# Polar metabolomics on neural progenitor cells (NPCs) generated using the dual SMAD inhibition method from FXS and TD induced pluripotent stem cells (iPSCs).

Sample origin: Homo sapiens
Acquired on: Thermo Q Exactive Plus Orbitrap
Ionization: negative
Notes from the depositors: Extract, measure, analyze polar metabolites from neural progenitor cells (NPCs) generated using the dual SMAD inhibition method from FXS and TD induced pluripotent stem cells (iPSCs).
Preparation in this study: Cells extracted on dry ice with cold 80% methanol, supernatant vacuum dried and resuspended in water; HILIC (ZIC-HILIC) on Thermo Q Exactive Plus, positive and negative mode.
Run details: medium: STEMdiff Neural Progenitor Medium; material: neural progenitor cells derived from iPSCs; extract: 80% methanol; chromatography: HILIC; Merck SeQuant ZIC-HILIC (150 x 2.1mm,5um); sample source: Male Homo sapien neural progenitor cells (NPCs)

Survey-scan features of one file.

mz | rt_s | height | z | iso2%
217.048 | 447 | 2.6e7 | 1 | 35
89.023 | 447 | 9.1e6 | - | -
284.049 | 447 | 3.1e6 | - | -
288.909 | 447 | 1.3e6 | - | -
285.046 | 447 | 1.1e7 | 1 | 3
130.888 | 448 | 8.6e6 | 1 | 38
128.891 | 448 | 7.6e6 | 1 | -
83.024 | 450 | 5.2e6 | - | -
98.965 | 450 | 3.9e6 | - | -
207.068 | 450 | 1.5e6 | - | -
165.040 | 451 | 2.5e6 | 1 | -
336.899 | 451 | 1.2e6 | - | -
96.968 | 453 | 1.2e7 | - | -
92.927 | 453 | 9.0e6 | - | -
94.924 | 453 | 6.6e6 | - | -
276.932 | 453 | 1.4e6 | - | -
312.909 | 453 | 4.1e6 | 1 | 44
330.919 | 453 | 4.0e6 | 1 | 44
258.921 | 453 | 2.3e6 | - | -
198.954 | 454 | 3.2e6 | - | -
252.942 | 454 | 1.5e6 | - | -
172.957 | 454 | 1.4e6 | - | -
176.056 | 455 | 1.1e8 | 1 | 1
158.045 | 455 | 3.2e7 | 1 | -
208.934 | 455 | 1.2e7 | - | -
286.912 | 455 | 3.1e6 | - | -
232.924 | 455 | 2.6e6 | - | -
280.030 | 455 | 2.4e6 | 1 | 5
114.055 | 455 | 2.2e6 | - | -
306.077 | 455 | 1.2e6 | - | -
290.088 | 456 | 2.0e6 | 1 | 3
250.093 | 456 | 1.5e6 | 1 | -
280.104 | 456 | 1.2e6 | 1 | 22
326.065 | 456 | 1.2e6 | 1 | 36
106.040 | 457 | 2.6e7 | - | -
89.023 | 457 | 1.5e7 | - | -
210.931 | 457 | 5.0e6 | - | -
319.007 | 457 | 3.5e6 | 1 | 36
283.030 | 457 | 3.1e6 | 1 | 3
234.015 | 457 | 1.6e6 | - | -
90.008 | 457 | 1.3e6 | - | -
308.099 | 457 | 5.7e6 | 1 | 2
361.007 | 457 | 1.6e6 | 1 | 5
275.054 | 457 | 1.4e6 | 1 | 48
215.032 | 458 | 7.9e7 | 1 | 34
142.998 | 458 | 1.5e6 | - | -
364.106 | 459 | 1.7e6 | 1 | -
226.996 | 460 | 1.4e7 | 1 | 35
99.007 | 460 | 1.3e6 | - | -
226.012 | 460 | 1.2e6 | 1 | 29
91.029 | 461 | 3.5e6 | 1 | -
89.023 | 464 | 1.1e7 | - | -
107.035 | 464 | 6.4e6 | - | -
93.033 | 467 | 2.5e6 | - | -
118.050 | 468 | 6.4e6 | 1 | -
298.115 | 468 | 1.4e6 | 1 | -
195.050 | 470 | 1.5e7 | 1 | 1
91.029 | 470 | 2.5e6 | - | -
664.119 | 470 | 1.2e6 | 1 | 6
165.040 | 471 | 2.0e6 | 1 | -
139.983 | 473 | 1.6e6 | - | -
130.061 | 475 | 2.1e6 | - | -
154.061 | 475 | 1.9e6 | 1 | -
367.105 | 477 | 3.9e6 | 1 | -
171.006 | 477 | 2.0e6 | - | -
88.039 | 478 | 7.8e6 | 1 | -
366.109 | 480 | 1.1e6 | - | -
176.056 | 481 | 5.3e7 | 1 | -
158.045 | 481 | 3.3e7 | 1 | -
114.055 | 481 | 1.9e6 | - | -
113.023 | 481 | 1.4e6 | - | -
363.110 | 481 | 1.4e6 | - | -
364.106 | 481 | 5.7e6 | 1 | -
346.056 | 483 | 2.5e6 | 1 | -
127.050 | 484 | 2.7e6 | - | -
307.115 | 484 | 1.9e6 | 1 | -
108.011 | 485 | 2.1e6 | - | -
325.126 | 487 | 2.5e6 | 1 | 4
124.006 | 487 | 2.3e6 | - | -
91.029 | 487 | 2.3e6 | - | -
191.019 | 487 | 1.3e6 | - | -
218.067 | 488 | 5.1e6 | 1 | -
352.089 | 488 | 1.3e6 | 1 | 2
363.074 | 488 | 3.5e6 | 1 | 3
662.103 | 489 | 3.9e6 | 1 | -
121.028 | 489 | 2.0e6 | 1 | -
276.064 | 489 | 1.5e6 | 1 | 5
145.061 | 491 | 9.5e7 | 1 | -
127.050 | 491 | 6.3e6 | 1 | -
124.006 | 491 | 4.5e6 | - | -
142.998 | 491 | 2.8e6 | 1 | 7
173.008 | 491 | 2.1e6 | - | -
319.078 | 491 | 1.3e6 | 1 | -
540.054 | 491 | 6.5e6 | 1 | 4
175.024 | 492 | 2.1e8 | 1 | 1
115.002 | 492 | 6.5e6 | 1 | -
87.007 | 492 | 4.8e6 | - | -
174.016 | 492 | 3.4e6 | - | -
313.113 | 492 | 1.9e6 | - | -
359.043 | 493 | 1.3e7 | 1 | 4
358.047 | 494 | 3.1e6 | - | -
351.057 | 494 | 2.6e6 | 1 | 2
93.033 | 494 | 2.4e6 | - | -
123.044 | 495 | 2.7e6 | - | -
175.017 | 495 | 1.5e6 | - | -
91.029 | 497 | 3.5e6 | 1 | -
150.066 | 497 | 1.4e6 | - | -
106.040 | 498 | 2.3e7 | - | -
107.035 | 498 | 1.1e7 | 1 | -
83.024 | 498 | 5.0e6 | - | -
145.051 | 498 | 4.5e6 | 1 | 5
131.035 | 498 | 2.9e6 | - | -
121.051 | 498 | 2.2e6 | - | -
105.045 | 498 | 2.1e6 | - | -
136.051 | 498 | 2.1e6 | 1 | -
82.028 | 498 | 2.1e6 | - | -
81.044 | 498 | 1.6e6 | - | -
123.055 | 498 | 1.4e6 | - | -
147.067 | 498 | 1.1e6 | - | -
131.045 | 499 | 4.4e6 | 1 | -
161.045 | 502 | 2.6e7 | 1 | 1
93.033 | 502 | 2.6e6 | - | -
99.044 | 502 | 2.1e6 | - | -
188.056 | 504 | 2.1e7 | 1 | -
231.062 | 504 | 2.4e6 | 1 | 4
328.059 | 507 | 2.9e6 | - | -
261.073 | 508 | 2.6e6 | 1 | 2
109.039 | 509 | 3.5e6 | - | -
91.029 | 509 | 1.9e6 | - | -
152.534 | 509 | 1.5e6 | 2 | -
635.145 | 510 | 2.9e6 | 1 | 11
306.077 | 511 | 1.4e8 | 1 | 4
102.055 | 511 | 3.0e6 | - | -
613.161 | 511 | 2.4e6 | 1 | 10
272.089 | 511 | 2.3e6 | 1 | -
146.045 | 512 | 6.1e7 | - | -
93.033 | 512 | 2.5e6 | - | -
152.001 | 514 | 3.5e6 | - | -
200.056 | 515 | 1.2e6 | - | -
146.045 | 516 | 1.7e8 | 1 | -
102.055 | 516 | 1.6e7 | 1 | -
106.040 | 516 | 1.6e7 | - | -
89.023 | 516 | 7.3e6 | - | -
109.039 | 516 | 5.7e6 | - | -
114.018 | 516 | 3.6e6 | - | -
91.029 | 516 | 2.2e6 | - | -
96.968 | 516 | 2.0e6 | - | -
315.081 | 517 | 2.1e6 | - | -
128.034 | 518 | 2.2e7 | 1 | -
74.023 | 518 | 4.6e6 | 1 | -
156.029 | 518 | 2.5e6 | - | -
174.032 | 518 | 2.4e6 | - | -
131.034 | 518 | 2.3e6 | - | -
112.039 | 518 | 1.7e6 | - | -
214.048 | 519 | 9.3e6 | 1 | -
123.044 | 519 | 2.8e6 | - | -
132.029 | 519 | 2.6e6 | - | -
115.002 | 519 | 2.2e6 | - | -
177.039 | 519 | 1.6e6 | - | -
131.053 | 519 | 1.1e6 | - | -
116.045 | 519 | 1.1e6 | - | -
174.040 | 521 | 3.7e8 | 1 | 1
106.040 | 521 | 2.0e7 | - | -
107.035 | 521 | 8.7e6 | - | -
88.039 | 521 | 7.1e6 | - | -
78.958 | 521 | 5.5e6 | - | -
175.037 | 521 | 1.3e6 | - | -
130.050 | 522 | 1.9e7 | - | -
82.028 | 522 | 1.7e6 | - | -
122.984 | 522 | 1.2e6 | - | -
78.958 | 523 | 6.4e6 | - | -
96.968 | 525 | 1.4e7 | - | -
182.058 | 525 | 1.1e7 | 1 | -
244.059 | 525 | 7.5e6 | 1 | 1
136.050 | 525 | 1.7e6 | - | -
118.040 | 525 | 1.6e6 | - | -
130.040 | 525 | 1.4e6 | - | -
107.024 | 525 | 1.1e6 | - | -
107.035 | 526 | 7.7e6 | - | -
89.023 | 526 | 6.9e6 | - | -
121.028 | 526 | 1.9e6 | - | -
160.060 | 526 | 1.3e6 | - | -
147.029 | 528 | 2.6e6 | 1 | -
131.035 | 529 | 2.0e6 | - | -
121.051 | 529 | 1.7e6 | - | -
186.078 | 529 | 1.1e6 | - | -
132.029 | 530 | 4.8e7 | 1 | -
93.033 | 532 | 2.6e6 | - | -
171.005 | 533 | 2.9e6 | 1 | 9
194.012 | 535 | 5.6e6 | 1 | 5
91.029 | 535 | 2.0e6 | - | -
76.969 | 536 | 1.1e6 | - | -
78.958 | 539 | 4.5e6 | - | -
426.022 | 540 | 4.2e6 | 1 | -
112.039 | 542 | 2.6e6 | 1 | -
210.028 | 543 | 8.4e6 | 1 | 1
175.024 | 543 | 6.4e6 | 1 | 1
78.958 | 543 | 6.1e6 | - | -
87.007 | 543 | 3.9e6 | - | -
421.065 | 543 | 1.1e6 | 1 | 3
117.018 | 545 | 3.7e6 | 1 | -
606.075 | 545 | 4.4e7 | 1 | 5
302.534 | 545 | 2.0e6 | 2 | -
147.029 | 546 | 1.1e7 | 1 | 1
78.958 | 546 | 5.2e6 | - | -
83.024 | 547 | 3.7e6 | - | -
168.990 | 549 | 4.2e6 | 1 | -
338.989 | 549 | 2.6e6 | 1 | 3
361.018 | 549 | 2.3e6 | 1 | 3
379.028 | 549 | 1.1e6 | - | -
129.018 | 550 | 3.3e6 | 1 | -
191.019 | 553 | 4.5e6 | 1 | 2
107.035 | 555 | 6.0e6 | - | -
101.023 | 556 | 9.7e6 | - | -
145.013 | 559 | 2.3e7 | 1 | 1
78.958 | 559 | 5.8e6 | - | -
107.035 | 560 | 7.6e6 | - | -
281.031 | 560 | 2.1e6 | 1 | -
140.011 | 562 | 2.1e7 | 1 | 1
96.968 | 562 | 1.1e7 | - | -
109.039 | 562 | 5.6e6 | - | -
83.024 | 562 | 4.7e6 | 1 | -
91.029 | 562 | 2.9e6 | 1 | -
148.050 | 562 | 2.3e6 | 1 | -
136.050 | 562 | 2.0e6 | 1 | -
134.035 | 562 | 2.0e6 | 1 | -
82.028 | 562 | 1.9e6 | - | -
92.024 | 562 | 1.8e6 | - | -
107.024 | 562 | 1.2e6 | - | -
175.062 | 562 | 1.2e6 | 1 | -
108.019 | 562 | 1.1e6 | - | -
145.051 | 563 | 4.0e6 | 1 | -
131.035 | 563 | 2.4e6 | 1 | 21
122.035 | 563 | 2.3e6 | 1 | -
121.028 | 563 | 1.8e6 | - | -
118.040 | 563 | 1.5e6 | - | -
229.012 | 563 | 1.1e6 | 1 | -
237.988 | 563 | 3.0e6 | 1 | 2
135.029 | 566 | 1.6e6 | - | -
98.972 | 566 | 1.1e6 | - | -
176.935 | 567 | 6.3e7 | - | -
292.924 | 569 | 9.9e6 | - | -
158.924 | 569 | 3.6e6 | - | -
93.033 | 569 | 2.6e6 | - | -
334.880 | 569 | 2.3e6 | 1 | 3
96.968 | 570 | 1.7e8 | 1 | 1
194.946 | 570 | 9.6e7 | 1 | 2
78.958 | 570 | 6.3e7 | - | -
414.846 | 570 | 1.5e7 | 1 | 2
512.823 | 570 | 6.6e6 | - | -
89.023 | 572 | 5.9e6 | - | -
259.022 | 573 | 1.4e6 | 1 | -
333.059 | 573 | 2.9e6 | - | -
133.013 | 577 | 1.7e8 | 1 | 1
96.968 | 577 | 9.4e7 | - | -
78.958 | 577 | 4.8e7 | - | -
115.002 | 577 | 1.8e7 | 1 | 1
275.022 | 577 | 5.6e6 | 1 | 3
238.977 | 577 | 4.9e6 | 1 | -
109.039 | 577 | 4.5e6 | - | -
132.056 | 577 | 4.0e6 | 1 | -
274.025 | 577 | 1.5e6 | - | -
216.928 | 577 | 1.3e6 | - | -
237.980 | 577 | 1.2e6 | - | -
314.906 | 578 | 1.8e6 | - | -
221.060 | 579 | 3.6e6 | 1 | -
179.055 | 579 | 2.6e6 | 1 | -
168.990 | 580 | 2.6e6 | - | -
78.958 | 582 | 2.2e7 | - | -
445.053 | 585 | 2.5e6 | 1 | 3
96.968 | 586 | 4.1e7 | - | -
254.913 | 587 | 1.9e6 | - | -
135.029 | 589 | 7.2e6 | - | -
106.040 | 590 | 1.3e7 | - | -
107.035 | 590 | 5.8e6 | - | -
83.024 | 590 | 2.2e6 | - | -
91.029 | 590 | 1.9e6 | - | -
196.012 | 593 | 5.0e6 | 1 | -
135.029 | 595 | 2.0e7 | 1 | -
207.014 | 595 | 4.3e6 | 1 | 2
527.957 | 595 | 2.3e6 | 1 | -
263.475 | 596 | 1.2e6 | 2 | -
505.988 | 596 | 1.3e7 | 1 | 3
565.048 | 597 | 3.2e7 | 1 | 5
402.995 | 599 | 2.5e6 | 1 | 3
106.040 | 600 | 1.3e7 | - | -
107.035 | 600 | 5.5e6 | - | -
83.024 | 600 | 3.4e6 | - | -
93.033 | 600 | 2.5e6 | - | -
121.028 | 600 | 2.0e6 | - | -
91.029 | 600 | 2.0e6 | - | -
175.035 | 608 | 1.7e6 | 1 | -
132.029 | 608 | 1.4e6 | - | -
259.022 | 609 | 1.9e6 | 1 | 3
96.968 | 612 | 1.1e7 | - | -
106.040 | 613 | 1.3e7 | - | -
303.083 | 616 | 3.0e7 | 1 | 2
285.073 | 616 | 8.3e6 | 1 | 2
401.061 | 616 | 7.5e6 | 1 | 3
184.985 | 616 | 4.0e6 | 1 | -
489.077 | 616 | 3.9e6 | 1 | 5
83.024 | 623 | 5.3e6 | 1 | -
91.029 | 623 | 3.3e6 | - | -
82.028 | 623 | 2.1e6 | - | -
289.068 | 626 | 1.6e6 | 1 | 1
168.980 | 629 | 6.5e6 | 1 | 5
106.040 | 631 | 2.6e7 | 1 | 2
107.035 | 631 | 1.2e7 | 1 | -
132.056 | 631 | 6.3e6 | 1 | 3
145.051 | 631 | 5.7e6 | 1 | 4
91.029 | 631 | 4.0e6 | 1 | -
131.035 | 631 | 3.3e6 | 1 | 28
148.051 | 631 | 3.3e6 | 1 | -
122.035 | 631 | 3.1e6 | - | -
163.061 | 631 | 2.8e6 | 1 | 3
134.035 | 631 | 2.7e6 | 1 | -
136.050 | 631 | 2.7e6 | 1 | -
123.044 | 631 | 2.6e6 | - | -
157.051 | 631 | 2.5e6 | 1 | -
118.040 | 631 | 2.4e6 | 1 | -
121.051 | 631 | 2.4e6 | 1 | -
120.055 | 631 | 2.4e6 | 1 | 6
105.044 | 631 | 2.4e6 | 1 | 58
130.040 | 631 | 2.2e6 | 1 | 10
92.024 | 631 | 2.2e6 | - | -
133.051 | 631 | 2.2e6 | 1 | -
171.067 | 631 | 2.2e6 | 1 | -
159.067 | 631 | 2.0e6 | - | -
150.066 | 631 | 1.9e6 | - | -
175.062 | 631 | 1.7e6 | - | -
107.024 | 631 | 1.6e6 | - | -
186.078 | 631 | 1.6e6 | - | -
124.050 | 631 | 1.6e6 | - | -
147.066 | 631 | 1.4e6 | - | -
189.077 | 631 | 1.4e6 | 1 | -
195.007 | 631 | 1.3e6 | - | -
93.008 | 631 | 1.3e6 | - | -
90.008 | 631 | 1.3e6 | - | -
162.066 | 631 | 1.3e6 | - | -
149.046 | 631 | 1.2e6 | - | -
160.051 | 631 | 1.1e6 | - | -
202.073 | 631 | 1.1e6 | - | -
174.946 | 632 | 1.1e6 | - | -
236.023 | 636 | 1.8e6 | 1 | 5
254.991 | 637 | 1.2e6 | 1 | 2
91.029 | 638 | 2.8e6 | - | -
108.019 | 639 | 1.4e6 | - | -
95.024 | 639 | 1.2e6 | - | -
82.040 | 639 | 1.1e6 | - | -
78.958 | 641 | 4.0e6 | - | -
166.974 | 641 | 3.2e6 | 1 | -
91.029 | 645 | 2.4e6 | - | -
633.128 | 645 | 1.3e6 | 1 | 9
611.145 | 647 | 1.5e7 | 1 | 10
305.069 | 648 | 2.1e6 | 2 | -
261.073 | 648 | 1.5e6 | 1 | 2
247.057 | 649 | 4.8e6 | 1 | 1
229.046 | 649 | 1.5e6 | 1 | 2
91.029 | 652 | 1.5e6 | - | -
96.959 | 654 | 1.4e7 | - | -
107.035 | 655 | 7.2e6 | - | -
83.024 | 655 | 3.4e6 | 1 | -
134.035 | 655 | 1.7e6 | 1 | -
120.055 | 655 | 1.6e6 | - | -
194.927 | 655 | 1.3e6 | - | -
482.962 | 657 | 3.6e6 | - | -
294.993 | 661 | 2.1e6 | 1 | -
372.971 | 661 | 1.8e6 | - | -
191.019 | 662 | 7.7e7 | 1 | 1
111.007 | 662 | 6.8e6 | 1 | -
173.008 | 662 | 5.0e6 | 1 | 1
129.018 | 662 | 2.7e6 | 1 | -
91.029 | 662 | 1.8e6 | - | -
85.028 | 662 | 1.3e6 | - | -
338.989 | 668 | 5.3e6 | 1 | 3
96.968 | 672 | 3.9e6 | - | -
107.035 | 674 | 5.9e6 | - | -
78.958 | 674 | 1.7e6 | - | -
83.024 | 678 | 3.8e6 | - | -
91.029 | 678 | 2.1e6 | - | -
78.958 | 678 | 1.7e6 | - | -
106.040 | 685 | 1.9e7 | - | -
91.029 | 685 | 2.9e6 | - | -
134.035 | 685 | 2.6e6 | - | -
118.040 | 685 | 1.8e6 | - | -
105.045 | 685 | 1.7e6 | - | -
78.958 | 685 | 1.6e6 | - | -
147.066 | 685 | 1.2e6 | - | -
83.024 | 690 | 6.3e6 | - | -
91.029 | 690 | 3.4e6 | - | -
136.050 | 690 | 2.8e6 | 1 | -
92.024 | 690 | 2.5e6 | 1 | -
82.028 | 690 | 2.4e6 | - | -
120.055 | 690 | 1.9e6 | - | -
107.024 | 690 | 1.8e6 | - | -
108.019 | 690 | 1.8e6 | - | -
93.008 | 690 | 1.4e6 | - | -
90.008 | 690 | 1.2e6 | - | -
94.003 | 690 | 1.1e6 | - | -
422.088 | 694 | 1.7e6 | 1 | 4
